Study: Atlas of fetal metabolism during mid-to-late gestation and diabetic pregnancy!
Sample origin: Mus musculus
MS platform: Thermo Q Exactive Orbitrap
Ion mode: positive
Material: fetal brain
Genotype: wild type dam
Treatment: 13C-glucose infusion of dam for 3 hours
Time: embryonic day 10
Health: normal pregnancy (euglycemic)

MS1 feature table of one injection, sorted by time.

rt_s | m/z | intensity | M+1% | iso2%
318 | 104.0990 | 1.9e4 | - | -
318 | 257.1685 | 1.5e4 | - | -
321 | 371.1569 | 2.2e5 | 13 | -
321 | 279.0289 | 2.1e5 | - | -
321 | 194.0480 | 1.9e5 | 9 | -
321 | 212.0139 | 1.8e5 | 9 | -
321 | 261.1439 | 1.4e5 | - | -
321 | 645.1059 | 1.1e5 | - | -
321 | 232.0940 | 1.1e5 | - | -
321 | 501.0553 | 9.3e4 | - | -
321 | 200.9765 | 9.3e4 | - | -
321 | 295.1283 | 9.3e4 | 23 | -
321 | 201.0197 | 8.7e4 | - | -
321 | 301.0107 | 8.2e4 | - | -
321 | 322.0518 | 8.1e4 | - | -
321 | 201.1258 | 6.9e4 | - | -
321 | 382.0919 | 4.7e4 | - | -
321 | 212.0739 | 4.4e4 | - | -
321 | 246.1097 | 4.4e4 | - | -
321 | 244.0744 | 4.2e4 | - | -
321 | 287.0148 | 4.0e4 | - | -
321 | 538.0945 | 3.9e4 | - | -
321 | 443.0524 | 3.6e4 | - | -
321 | 634.1652 | 3.5e4 | - | -
321 | 140.0341 | 3.4e4 | - | -
321 | 469.0486 | 3.4e4 | - | -
321 | 408.0871 | 3.2e4 | - | -
321 | 320.1098 | 2.7e4 | - | -
321 | 455.1794 | 2.7e4 | - | -
321 | 192.0500 | 2.6e4 | - | -
321 | 487.0592 | 2.6e4 | - | -
321 | 321.0553 | 2.2e4 | - | -
321 | 123.0552 | 2.1e4 | - | -
321 | 129.0659 | 2.0e4 | - | -
321 | 186.1235 | 2.0e4 | - | -
321 | 104.0428 | 1.9e4 | - | -
321 | 221.0917 | 1.9e4 | - | -
321 | 515.2022 | 1.8e4 | - | -
321 | 180.0864 | 1.7e4 | - | -
321 | 243.1369 | 1.7e4 | - | -
321 | 257.1237 | 1.7e4 | - | -
321 | 316.9849 | 1.7e4 | - | -
321 | 171.1007 | 1.7e4 | - | -
321 | 182.0480 | 1.6e4 | - | -
321 | 173.0806 | 1.5e4 | - | -
321 | 339.0581 | 1.5e4 | - | -
321 | 113.0599 | 1.5e4 | - | -
321 | 178.0352 | 1.4e4 | - | -
321 | 171.0882 | 1.4e4 | - | -
321 | 483.0453 | 1.2e4 | - | -
325 | 348.1409 | 2.0e5 | 14 | -
325 | 239.0076 | 1.6e5 | - | -
325 | 212.0865 | 1.6e5 | - | -
325 | 212.1115 | 1.2e5 | - | -
325 | 444.1366 | 1.1e5 | 25 | -
325 | 222.0967 | 1.1e5 | - | -
325 | 204.0864 | 9.0e4 | - | -
325 | 258.1192 | 8.0e4 | - | -
325 | 409.0821 | 7.9e4 | - | -
325 | 431.0638 | 7.4e4 | - | -
325 | 623.1214 | 6.5e4 | - | -
325 | 119.0703 | 6.4e4 | - | -
325 | 217.0677 | 6.4e4 | - | -
325 | 412.1389 | 6.0e4 | - | -
325 | 631.1096 | 5.5e4 | - | -
325 | 527.0520 | 4.7e4 | - | -
325 | 257.1487 | 4.5e4 | - | -
325 | 82.9892 | 4.3e4 | - | -
325 | 509.0412 | 4.2e4 | - | -
325 | 439.0528 | 4.2e4 | - | -
325 | 212.1360 | 3.9e4 | - | -
325 | 276.0837 | 3.8e4 | - | -
325 | 160.0602 | 3.8e4 | - | -
325 | 165.0309 | 3.3e4 | - | -
325 | 512.0983 | 3.2e4 | - | -
325 | 266.1229 | 3.2e4 | - | -
325 | 167.0450 | 3.1e4 | - | -
325 | 838.2018 | 3.1e4 | 52 | -
325 | 639.0887 | 3.0e4 | - | -
325 | 653.0903 | 2.7e4 | - | -
325 | 177.0756 | 2.6e4 | - | -
325 | 238.1279 | 2.4e4 | - | -
325 | 182.1022 | 2.3e4 | - | -
325 | 171.1374 | 2.3e4 | - | -
325 | 215.1022 | 2.2e4 | - | -
325 | 667.0856 | 2.2e4 | - | -
325 | 734.5657 | 2.0e4 | - | -
325 | 512.1456 | 2.0e4 | - | -
325 | 264.0601 | 1.9e4 | - | -
325 | 461.0339 | 1.9e4 | - | -
325 | 430.0677 | 1.8e4 | - | -
325 | 238.1068 | 1.7e4 | - | -
325 | 415.2097 | 1.5e4 | - | -
325 | 249.0299 | 1.5e4 | - | -
325 | 420.1967 | 1.4e4 | - | -
325 | 143.1065 | 1.3e4 | - | -
328 | 212.0620 | 2.0e5 | 8 | -
328 | 166.1072 | 1.8e5 | - | -
328 | 212.0841 | 1.7e5 | - | -
328 | 201.0226 | 7.8e4 | - | -
328 | 816.2203 | 6.8e4 | 56 | -
328 | 130.1590 | 5.8e4 | - | -
328 | 201.0619 | 5.8e4 | - | -
328 | 195.0876 | 3.8e4 | - | -
328 | 359.1840 | 3.4e4 | - | -
328 | 318.0720 | 3.3e4 | - | -
328 | 318.1110 | 2.9e4 | - | -
328 | 198.1123 | 1.9e4 | - | -
328 | 104.0594 | 1.9e4 | - | -
328 | 174.0759 | 1.8e4 | - | -
328 | 354.2837 | 1.7e4 | - | -
328 | 183.0415 | 1.6e4 | - | -
328 | 104.0825 | 1.6e4 | - | -
328 | 618.1807 | 1.6e4 | - | -
328 | 245.0766 | 1.4e4 | - | -
331 | 282.1190 | 2.2e5 | 13 | -
331 | 396.1077 | 2.0e5 | - | -
331 | 529.2179 | 7.4e4 | - | -
331 | 312.1646 | 7.2e4 | - | -
331 | 518.1753 | 6.8e4 | - | -
331 | 526.1607 | 6.0e4 | - | -
331 | 450.0954 | 3.3e4 | - | -
331 | 116.1436 | 3.3e4 | - | -
331 | 244.1173 | 3.1e4 | - | -
331 | 186.0759 | 2.1e4 | - | -
331 | 604.1378 | 1.8e4 | - | -
331 | 646.1079 | 1.6e4 | - | -
331 | 198.1234 | 1.6e4 | - | -
331 | 141.0507 | 1.2e4 | - | -
334 | 356.2171 | 2.0e5 | 17 | -
334 | 212.1293 | 1.9e5 | 7 | 11
334 | 212.1751 | 1.6e5 | - | -
334 | 212.0111 | 1.5e5 | - | -
334 | 175.0711 | 1.2e5 | - | -
334 | 445.0602 | 1.0e5 | - | -
334 | 422.1039 | 1.0e5 | - | -
334 | 206.1384 | 7.9e4 | - | -
334 | 228.1226 | 5.1e4 | - | -
334 | 212.1388 | 4.7e4 | - | -
334 | 224.1125 | 4.3e4 | - | -
334 | 339.1754 | 4.3e4 | - | -
334 | 656.1475 | 4.2e4 | - | -
334 | 292.1498 | 3.9e4 | - | -
334 | 306.1903 | 3.3e4 | - | -
334 | 318.1934 | 3.0e4 | - | -
334 | 500.2953 | 2.9e4 | - | -
334 | 238.0741 | 2.7e4 | - | -
334 | 196.0801 | 2.7e4 | - | -
334 | 605.0287 | 2.1e4 | - | -
334 | 430.2535 | 1.8e4 | - | -
334 | 158.0446 | 1.7e4 | - | -
334 | 196.0634 | 1.5e4 | - | -
334 | 616.0708 | 1.5e4 | - | -
337 | 118.0712 | 1.8e5 | - | -
337 | 352.1705 | 1.5e5 | - | -
337 | 212.0581 | 1.3e5 | - | -
337 | 272.0887 | 1.2e5 | - | -
337 | 616.1754 | 1.2e5 | 42 | -
337 | 341.1732 | 7.2e4 | - | -
337 | 282.0826 | 6.2e4 | - | -
337 | 100.0397 | 4.2e4 | - | -
337 | 500.0813 | 3.8e4 | - | -
337 | 187.0711 | 2.9e4 | - | -
337 | 252.1182 | 2.7e4 | - | -
337 | 216.1226 | 2.7e4 | - | -
337 | 277.0848 | 2.3e4 | - | -
337 | 421.1075 | 2.2e4 | - | -
337 | 320.1696 | 2.1e4 | - | -
337 | 422.1823 | 1.7e4 | - | -
337 | 399.3570 | 1.6e4 | - | -
337 | 231.1161 | 1.3e4 | - | -
340 | 118.1215 | 1.6e5 | - | -
340 | 155.0101 | 1.2e5 | - | -
340 | 194.1020 | 1.0e5 | - | -
340 | 235.0920 | 8.3e4 | - | -
340 | 118.0499 | 8.3e4 | - | -
340 | 70.0654 | 7.9e4 | - | -
340 | 245.0157 | 7.7e4 | - | -
340 | 172.0366 | 7.1e4 | - | -
340 | 733.2537 | 6.6e4 | 47 | -
340 | 269.1350 | 5.9e4 | - | -
340 | 118.1045 | 5.3e4 | - | -
340 | 117.0672 | 4.3e4 | - | -
340 | 255.1195 | 2.7e4 | - | -
340 | 84.0813 | 2.6e4 | - | -
340 | 338.1546 | 2.6e4 | - | -
340 | 224.1277 | 2.2e4 | - | -
340 | 235.1283 | 2.0e4 | - | -
340 | 135.0665 | 1.7e4 | - | -
340 | 222.1081 | 1.7e4 | - | -
343 | 212.0128 | 1.5e5 | - | -
343 | 270.0730 | 7.8e4 | - | -
343 | 111.0555 | 6.6e4 | - | -
343 | 257.0737 | 6.4e4 | - | -
346 | 118.0828 | 1.4e5 | - | -
346 | 267.1192 | 1.2e5 | - | -
346 | 350.1546 | 7.1e4 | - | -
346 | 166.0721 | 4.3e4 | - | -
346 | 267.0582 | 4.0e4 | - | -
346 | 273.0477 | 3.0e4 | - | -
